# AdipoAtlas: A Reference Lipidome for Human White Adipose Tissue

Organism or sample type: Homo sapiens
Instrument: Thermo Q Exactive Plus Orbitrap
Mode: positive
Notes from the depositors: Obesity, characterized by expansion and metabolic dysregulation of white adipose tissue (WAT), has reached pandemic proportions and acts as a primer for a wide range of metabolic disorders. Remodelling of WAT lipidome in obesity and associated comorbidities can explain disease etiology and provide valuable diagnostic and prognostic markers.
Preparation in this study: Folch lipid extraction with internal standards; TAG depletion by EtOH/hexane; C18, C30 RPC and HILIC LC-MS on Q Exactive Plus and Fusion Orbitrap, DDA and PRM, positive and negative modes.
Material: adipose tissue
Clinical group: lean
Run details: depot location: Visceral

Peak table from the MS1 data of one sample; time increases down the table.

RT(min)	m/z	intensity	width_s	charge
0.68	570.444	2.4e6	8	-
0.68	494.405	2.4e6	9	-
0.68	245.111	2.3e6	9	-
0.68	295.210	2.3e6	8	-
0.68	437.194	2.2e6	6	-
0.68	330.264	2.1e6	11	-
0.68	280.264	2.1e6	10	-
0.68	193.159	2.0e6	11	-
0.68	370.295	2.0e6	8	-
0.68	239.164	1.9e6	6	-
0.68	340.357	1.9e6	7	-
0.68	270.243	1.9e6	11	-
0.68	155.107	1.8e6	9	-
0.68	181.122	1.8e6	7	-
0.68	261.243	1.8e6	8	-
0.68	200.128	1.7e6	5	-
0.68	312.326	1.7e6	10	-
0.68	271.063	1.7e6	9	-
0.68	296.259	1.7e6	7	-
0.68	235.191	1.6e6	7	-
0.68	251.164	1.6e6	9	-
0.68	452.363	1.6e6	4	-
0.68	225.196	1.6e6	7	-
0.68	424.334	1.6e6	7	-
0.68	436.400	1.5e6	10	-
0.68	239.085	1.5e6	7	-
0.68	195.138	1.5e6	9	-
0.68	473.265	1.4e6	5	-
0.68	253.144	1.4e6	7	-
0.68	355.246	1.4e6	5	-
0.68	344.243	1.4e6	8	-
0.68	193.107	1.3e6	6	-
0.68	566.391	1.3e6	10	-
0.68	461.363	1.3e6	6	-
0.68	388.242	1.3e6	11	-
0.68	244.191	1.2e6	5	-
0.68	538.395	1.2e6	4	-
0.68	278.248	1.2e6	8	-
0.69	346.223	2.9e6	14	-
0.69	466.338	2.7e6	8	-
